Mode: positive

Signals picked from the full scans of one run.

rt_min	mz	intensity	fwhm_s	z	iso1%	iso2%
14.90	183.965	2.3e1	7	-	-	-
14.91	606.599	5.5e1	7	-	-	-
14.91	115.969	4.0e1	5	-	-	-
14.91	624.622	3.7e1	5	-	-	-
14.91	466.435	3.3e1	5	-	-	-
14.91	110.018	2.9e1	4	-	-	-
14.91	138.977	2.9e1	2	-	-	-
14.91	679.674	1.7e1	5	-	-	-
14.91	500.502	1.7e1	5	-	-	-
14.92	565.559	3.9e1	5	-	-	-
14.92	609.611	2.8e1	5	-	-	-
14.92	594.600	6.1e1	7	-	-	-
14.92	497.506	2.3e1	5	-	-	-
14.93	522.507	8.2e1	6	-	-	-
14.93	548.515	7.6e1	3	-	-	-
14.93	562.535	7.6e1	8	-	-	-
14.93	662.654	4.8e1	4	-	-	-
14.93	539.528	4.0e1	7	-	-	-
14.93	602.563	3.8e1	3	-	-	-
14.93	100.958	1.3e1	4	-	-	-
14.94	560.525	6.4e1	6	-	-	-
14.94	470.478	3.8e1	6	-	-	-
14.94	676.662	3.4e1	3	-	-	-
14.94	154.978	1.9e1	5	-	-	-
14.95	578.562	7.3e1	14	-	-	-
14.95	552.548	6.6e1	6	-	-	-
14.95	618.611	6.3e1	4	-	-	-
14.95	661.661	2.0e1	5	-	-	-
14.95	670.596	1.4e1	4	-	-	-
14.96	110.023	2.6e1	4	-	-	-
14.96	499.531	2.0e1	4	-	-	-
14.97	524.526	8.5e1	2	-	-	-
14.97	505.474	1.9e1	8	-	-	-
14.98	632.615	5.9e1	7	-	-	-
14.98	101.506	2.5e1	3	-	-	-
14.98	673.647	1.5e1	4	-	-	-
14.98	647.441	1.5e1	9	-	-	-
14.98	566.564	7.3e1	7	-	-	-
14.98	580.581	6.8e1	4	-	-	-
14.98	137.972	2.5e1	5	-	-	-
14.99	609.629	3.4e1	3	-	-	-
15.00	560.534	6.8e1	7	-	-	-
15.00	484.495	5.1e1	4	-	-	-
15.00	549.519	4.3e1	8	-	-	-
15.00	656.646	2.4e1	7	-	-	-
15.00	675.711	1.9e1	4	-	-	-
15.00	167.986	1.4e1	5	-	-	-
15.01	606.603	7.7e1	4	-	-	-
15.01	243.893	7.0e1	15	-	-	-
15.01	658.642	3.6e1	4	-	-	-
15.01	521.497	3.5e1	4	-	-	-
15.01	623.635	3.5e1	5	-	-	-
15.01	688.669	2.9e1	4	-	-	-
15.01	117.971	2.2e1	3	-	-	-
15.01	698.674	2.1e1	4	-	-	-
15.02	574.536	5.2e1	3	-	-	-
15.03	508.487	8.8e1	5	-	-	-
15.03	562.544	8.5e1	11	-	-	-
15.03	466.444	2.8e1	5	-	-	-
15.03	112.517	8.9e1	6	-	-	-
15.03	646.645	5.3e1	4	-	-	-
15.03	652.678	3.2e1	4	-	-	-
15.03	637.643	3.0e1	6	-	-	-
15.04	548.523	9.8e1	7	-	-	-
15.04	552.559	8.7e1	5	-	-	-
15.04	245.886	3.2e1	7	-	-	-
15.04	114.018	2.8e1	10	-	-	-
15.04	497.495	2.3e1	3	-	-	-
15.04	656.613	2.2e1	5	-	-	-
15.04	659.688	1.7e1	6	-	-	-
15.05	508.495	8.0e1	12	-	-	-
15.05	546.515	6.7e1	4	-	-	-
15.05	456.435	2.1e1	4	-	-	-
15.06	532.491	6.8e1	9	-	-	-
15.06	138.982	4.5e1	9	-	-	-
15.06	640.611	3.7e1	5	-	-	-
15.06	702.694	2.5e1	4	-	-	-
15.07	223.994	8.5e1	3	-	-	-
15.07	564.550	8.5e1	5	-	-	-
15.07	496.490	8.3e1	9	-	-	-
15.07	494.476	7.1e1	6	1	38	-
15.07	540.563	6.6e1	5	-	-	-
15.07	482.487	6.1e1	4	-	-	-
15.07	142.993	5.3e1	9	-	-	-
15.07	224.995	2.4e1	6	-	-	-
15.07	117.966	1.9e1	6	-	-	-
15.07	734.690	1.6e1	4	-	-	-
15.09	520.490	8.1e1	13	-	-	-
15.09	145.959	7.0e1	5	-	-	-
15.09	632.623	5.9e1	4	-	-	-
15.09	630.598	5.2e1	5	-	-	-
15.09	600.545	3.7e1	4	-	-	-
15.09	183.975	3.0e1	3	-	-	-
15.09	578.571	8.7e1	5	-	-	-
15.09	602.569	5.3e1	9	-	-	-
15.09	672.653	4.4e1	7	-	-	-
15.09	101.009	3.0e1	6	-	-	-
15.10	510.509	9.9e1	4	-	-	-
15.10	592.596	7.5e1	5	-	-	-
15.10	565.559	5.7e1	4	-	-	-
15.10	549.522	4.2e1	3	-	-	-
15.10	559.506	3.1e1	4	-	-	-
15.11	618.608	7.1e1	5	-	-	-
15.11	558.511	5.0e1	5	-	-	-
15.11	518.474	4.6e1	5	-	-	-
15.11	621.619	4.0e1	8	-	-	-
15.11	468.445	3.5e1	5	-	-	-
15.11	137.973	3.5e1	5	-	-	-
15.11	513.526	3.4e1	5	-	-	-
15.11	693.696	1.8e1	4	-	-	-
15.12	115.965	6.4e1	7	-	-	-
15.12	662.660	6.3e1	3	-	-	-
15.12	146.986	3.3e1	7	-	-	-
15.13	510.498	9.0e1	4	-	-	-
15.13	554.568	8.9e1	8	-	-	-
15.13	576.548	8.2e1	4	-	-	-
15.13	616.590	6.1e1	6	-	-	-
15.13	480.473	5.6e1	7	-	-	-
15.13	458.482	1.1e1	3	-	-	-
15.14	590.570	9.8e1	5	-	-	-
15.14	594.609	8.3e1	3	-	-	-
15.14	636.649	6.6e1	4	-	-	-
15.14	521.495	4.5e1	7	-	-	-
15.14	686.656	4.4e1	3	-	-	-
15.14	544.481	3.4e1	7	-	-	-
15.14	566.574	9.8e1	13	-	-	-
15.14	506.483	6.6e1	9	-	-	-
15.15	606.613	7.5e1	6	-	-	-
15.15	482.473	6.6e1	4	-	-	-
15.15	103.958	1.9e1	9	-	-	-
15.16	704.694	3.7e1	5	-	-	-
15.18	526.536	8.2e1	10	-	-	-
15.18	165.995	5.7e1	3	-	-	-
15.18	471.339	4.6e1	3	-	-	-
15.18	480.456	3.9e1	6	-	-	-
15.18	731.726	1.5e1	6	-	-	-
15.19	101.012	3.9e1	13	-	-	-
15.19	114.018	3.6e1	9	-	-	-
15.19	605.575	3.4e1	4	-	-	-
15.19	700.684	3.2e1	5	-	-	-
15.19	734.710	1.6e1	3	-	-	-
15.20	186.986	7.6e1	18	-	-	-
15.20	100.013	7.3e1	32	-	-	-
15.20	515.365	5.3e1	4	-	-	-
15.20	145.953	3.8e1	3	-	-	-
15.20	100.958	2.9e1	6	-	-	-
15.20	223.995	1.0e2	19	-	-	-
15.20	508.495	9.5e1	8	-	-	-
15.20	614.557	4.3e1	5	-	-	-
15.20	500.509	2.7e1	4	-	-	-
15.20	490.456	2.6e1	7	-	-	-
15.21	243.892	6.5e1	4	-	-	-
15.21	583.588	3.9e1	6	-	-	-
15.21	167.989	2.2e1	5	-	-	-
15.22	608.615	8.5e1	9	-	-	-
15.22	183.966	1.8e1	4	-	-	-
15.23	636.658	7.4e1	3	-	-	-
15.23	511.510	4.5e1	3	-	-	-
15.23	688.680	4.1e1	4	-	-	-
15.23	559.505	2.2e1	3	-	-	-
15.24	634.633	8.0e1	4	-	-	-
15.24	144.987	7.4e1	27	-	-	-
15.24	165.997	5.7e1	7	-	-	-
15.24	468.462	4.0e1	6	-	-	-
15.24	670.631	3.3e1	10	-	-	-
15.24	224.988	2.2e1	6	-	-	-
15.24	178.993	2.0e1	5	-	-	-
15.24	137.973	2.0e1	5	-	-	-
15.25	140.999	9.2e1	4	-	-	-
15.25	624.639	6.2e1	6	-	-	-
15.25	558.514	5.3e1	5	-	-	-
15.25	633.624	3.9e1	4	-	-	-
15.25	557.507	2.1e1	4	-	-	-
15.25	101.971	1.6e1	6	-	-	-
15.25	742.735	1.6e1	3	-	-	-
15.25	115.968	6.1e1	29	-	-	-
15.25	137.968	2.9e1	4	-	-	-
15.26	526.543	9.6e1	3	-	-	-
15.26	660.650	6.6e1	6	-	-	-
15.26	142.996	5.1e1	7	-	-	-
15.26	101.510	4.5e1	7	-	-	-
15.26	101.013	3.9e1	10	-	-	-
15.27	606.609	1.0e2	7	-	-	-
15.27	580.592	8.8e1	3	-	-	-
15.27	572.529	6.4e1	11	-	-	-
15.27	551.542	6.1e1	7	-	-	-
15.27	586.549	5.7e1	4	-	-	-
15.27	677.692	3.4e1	3	-	-	-
15.27	640.675	2.0e1	3	-	-	-
15.27	113.521	1.8e1	4	-	-	-
15.27	102.086	1.2e1	6	-	-	-
15.28	540.555	1.1e2	9	-	-	-
15.28	618.613	8.3e1	4	-	-	-
15.28	567.593	6.8e1	5	-	-	-
15.28	145.958	5.2e1	8	-	-	-
15.28	497.500	4.1e1	6	-	-	-
15.28	712.679	2.5e1	5	-	-	-
15.29	565.554	6.5e1	4	-	-	-
15.29	567.571	5.1e1	5	-	-	-
15.29	647.636	4.3e1	5	-	-	-
15.30	646.641	8.1e1	10	-	-	-
15.30	484.482	5.3e1	4	-	-	-
15.30	549.537	4.6e1	4	-	-	-
15.30	495.471	3.3e1	5	-	-	-
15.30	117.962	2.2e1	4	-	-	-
15.31	560.524	9.3e1	10	-	-	-
15.31	593.282	5.0e1	5	-	-	-
15.31	584.519	3.5e1	4	-	-	-
15.31	138.975	3.2e1	3	-	-	-
15.31	718.716	3.1e1	4	-	-	-
15.31	520.499	8.7e1	6	-	-	-
15.31	482.472	7.3e1	10	-	-	-
15.31	539.548	6.9e1	8	-	-	-
15.31	466.436	4.7e1	5	-	-	-
15.31	688.689	4.0e1	5	-	-	-
15.31	185.993	1.5e1	6	-	-	-
15.31	748.763	1.3e1	4	-	-	-
15.32	588.551	8.0e1	4	-	-	-
15.33	636.641	8.7e1	9	-	-	-
15.33	532.497	6.8e1	8	-	-	-
15.33	603.567	5.0e1	3	-	-	-
15.33	633.631	4.7e1	5	-	-	-
15.34	619.605	5.2e1	3	-	-	-
15.34	490.447	3.0e1	4	-	-	-
15.35	546.508	7.9e1	7	-	-	-
15.35	504.460	4.0e1	6	-	-	-
15.35	681.671	2.7e1	4	-	-	-
15.35	728.669	2.1e1	6	-	-	-
15.35	103.960	2.0e1	9	-	-	-
15.36	182.967	1.0e2	4	-	-	-
15.36	621.609	4.5e1	7	-	-	-
15.36	601.567	4.4e1	5	-	-	-
15.36	110.019	4.2e1	7	-	-	-
15.36	589.564	6.3e1	6	-	-	-
15.36	591.576	5.7e1	3	-	-	-
15.36	643.633	3.4e1	3	-	-	-
15.36	110.016	2.1e1	5	-	-	-
15.36	158.963	1.4e1	4	-	-	-
15.37	618.601	9.0e1	16	-	-	-
15.37	614.567	6.7e1	7	-	-	-
15.37	656.610	4.6e1	5	-	-	-
15.37	541.552	4.6e1	4	-	-	-
15.38	138.981	4.1e1	5	-	-	-
15.38	629.590	3.3e1	4	-	-	-
15.38	325.263	2.0e1	5	-	-	-
15.39	537.522	6.7e1	4	-	-	-
15.39	500.519	4.4e1	8	-	-	-
15.40	510.506	1.1e2	3	-	-	-
15.40	540.558	1.0e2	4	-	-	-
15.40	622.632	9.5e1	6	1	63	-
15.40	650.669	8.6e1	5	-	-	-
15.40	494.477	7.6e1	8	-	-	-
15.40	664.672	6.4e1	6	-	-	-
15.40	146.987	4.0e1	3	-	-	-
15.41	508.499	8.5e1	4	-	-	-
15.41	698.664	3.1e1	4	-	-	-
15.41	693.671	2.6e1	6	-	-	-
15.41	454.444	2.5e1	7	-	-	-
15.42	648.649	8.8e1	15	1	54	-
15.42	546.515	8.4e1	6	-	-	-
15.42	547.509	4.1e1	5	-	-	-
15.42	495.473	3.3e1	5	-	-	-
15.42	114.016	2.3e1	14	-	-	-
15.42	636.647	9.9e1	3	-	-	-
15.42	632.621	9.3e1	10	-	-	-
15.42	702.699	5.3e1	5	-	-	-
15.42	665.687	4.5e1	7	-	-	-
15.42	511.496	3.7e1	3	-	-	-
15.42	100.959	2.5e1	8	-	-	-
15.43	101.008	3.4e1	6	-	-	-
15.43	490.433	2.1e1	4	-	-	-
15.44	145.964	6.0e1	6	-	-	-
15.44	690.680	5.5e1	3	-	-	-
15.44	480.464	5.3e1	10	-	-	-
15.44	142.994	4.6e1	8	-	-	-
15.45	570.558	5.8e1	6	-	-	-
15.45	685.642	2.3e1	4	-	-	-
15.46	638.651	7.9e1	3	-	-	-
15.46	593.589	6.5e1	3	-	-	-
15.46	607.606	6.2e1	6	-	-	-
15.46	644.614	6.0e1	6	-	-	-
15.46	243.892	5.0e1	4	-	-	-
15.46	470.486	4.4e1	6	-	-	-
15.47	574.544	1.0e2	12	-	-	-
15.47	616.592	9.2e1	8	-	-	-
15.47	582.596	9.2e1	5	-	-	-
15.47	553.557	7.5e1	9	-	-	-
15.47	506.481	6.7e1	8	-	-	-
15.47	672.653	5.5e1	5	-	-	-
15.47	646.632	7.7e1	7	-	-	-
15.48	686.655	5.5e1	4	-	-	-
15.48	653.649	3.7e1	7	-	-	-
15.48	573.538	3.3e1	4	-	-	-
15.49	565.571	7.4e1	5	-	-	-
15.49	186.985	6.5e1	3	-	-	-
15.49	572.522	6.4e1	4	-	-	-
15.50	182.971	9.6e1	4	-	-	-
15.50	100.012	5.8e1	14	-	-	-
15.50	637.649	4.9e1	3	-	-	-
15.50	470.475	4.2e1	4	-	-	-
15.50	740.716	2.8e1	3	-	-	-
15.51	115.967	4.9e1	7	-	-	-
15.51	156.990	2.4e1	5	-	-	-
15.51	502.438	2.0e1	3	-	-	-
15.52	674.663	7.1e1	9	-	-	-
15.52	589.555	5.9e1	12	-	-	-
15.52	186.989	5.8e1	11	-	-	-
15.52	406.343	4.1e1	3	-	-	-
15.52	716.716	3.5e1	3	-	-	-
15.53	607.587	6.2e1	5	-	-	-
15.53	457.347	3.6e1	3	-	-	-
15.53	478.453	3.5e1	8	-	-	-
15.53	138.984	3.2e1	12	-	-	-
15.53	730.726	3.2e1	5	-	-	-
15.53	567.571	8.5e1	4	-	-	-
15.53	628.595	6.3e1	4	-	-	-
15.53	603.564	5.5e1	11	-	-	-
15.53	561.526	4.8e1	7	-	-	-
15.54	563.545	8.1e1	7	-	-	-
15.54	676.686	6.7e1	5	-	-	-
15.54	698.664	4.3e1	5	-	-	-
15.54	513.539	4.3e1	6	-	-	-
15.54	509.501	3.8e1	5	-	-	-
15.55	670.652	4.6e1	6	-	-	-
15.55	718.700	3.3e1	4	-	-	-
15.55	784.746	1.5e1	5	-	-	-
15.56	646.629	9.4e1	7	-	-	-
15.56	690.694	6.2e1	6	-	-	-
15.56	688.680	6.1e1	3	-	-	-
15.56	597.610	5.9e1	5	-	-	-
15.56	223.995	5.9e1	5	-	-	-
15.56	530.488	4.6e1	6	-	-	-
15.56	706.720	4.2e1	4	-	-	-
15.56	243.895	3.9e1	5	-	-	-
15.57	660.645	8.6e1	11	-	-	-
15.57	523.502	5.5e1	9	-	-	-
15.57	146.987	3.5e1	4	-	-	-
15.58	535.496	5.8e1	4	-	-	-
15.58	525.533	5.8e1	10	-	-	-
15.58	585.542	2.6e1	5	-	-	-
15.58	568.577	1.0e2	6	-	-	-
15.58	512.529	8.3e1	2	-	-	-
15.58	621.621	6.7e1	11	-	-	-
15.58	142.997	4.5e1	5	-	-	-
15.58	675.669	4.2e1	6	-	-	-
15.58	483.477	3.4e1	3	-	-	-
15.59	574.528	9.6e1	3	-	-	-
15.59	508.492	8.5e1	7	1	49	-
15.59	614.577	7.2e1	6	-	-	-
15.59	542.555	6.4e1	3	-	-	-
15.59	408.357	2.8e1	2	-	-	-
15.60	339.348	8.4e1	4	-	-	-
15.60	551.536	8.1e1	5	-	-	-
15.60	494.476	7.1e1	3	-	-	-
15.60	549.522	6.5e1	11	-	-	-
15.60	699.654	2.4e1	5	-	-	-
15.61	630.604	9.2e1	13	-	-	-
15.61	145.957	5.4e1	10	-	-	-
15.61	492.450	3.7e1	4	-	-	-
15.61	468.469	3.6e1	5	-	-	-
15.62	577.559	9.3e1	10	-	-	-
15.62	684.653	4.1e1	5	-	-	-
15.62	495.471	3.5e1	6	-	-	-
15.62	422.346	3.1e1	5	-	-	-
15.62	738.706	2.5e1	4	-	-	-
15.62	743.678	1.2e1	3	-	-	-
15.63	660.649	9.3e1	8	-	-	-
15.63	633.628	6.1e1	6	-	-	-
15.63	651.655	5.1e1	6	-	-	-
15.63	146.982	3.5e1	15	-	-	-
15.63	479.454	1.7e1	7	-	-	-
15.64	505.255	7.1e1	6	-	-	-
15.64	506.484	6.8e1	9	-	-	-
15.64	284.904	1.2e1	5	-	-	-
15.64	593.584	8.6e1	7	-	-	-
15.64	658.632	8.5e1	14	-	-	-
15.64	482.473	7.4e1	15	-	-	-
15.64	621.631	6.7e1	3	-	-	-
15.64	572.531	6.7e1	7	-	-	-
15.64	497.496	3.5e1	3	-	-	-
15.64	469.457	1.8e1	3	-	-	-
15.65	614.564	8.0e1	4	-	-	-
15.65	607.608	7.9e1	6	-	-	-
15.65	652.662	6.7e1	8	-	-	-
15.65	631.585	5.7e1	9	-	-	-
15.65	704.698	5.1e1	5	-	-	-
15.65	710.673	3.4e1	5	-	-	-
15.65	114.014	1.8e1	4	-	-	-
15.66	384.352	9.2e1	8	-	-	-
15.66	496.484	7.8e1	4	-	-	-
15.66	555.574	7.0e1	7	-	-	-
15.66	551.544	6.8e1	3	-	-	-
15.66	698.660	4.7e1	4	-	-	-
15.66	456.466	2.5e1	12	-	-	-
15.66	438.410	1.5e1	5	-	-	-
15.67	616.585	1.1e2	3	-	-	-
15.67	512.531	8.9e1	3	-	-	-
15.67	643.606	4.5e1	7	-	-	-
15.67	145.961	4.3e1	6	-	-	-
15.68	630.597	8.4e1	4	-	-	-
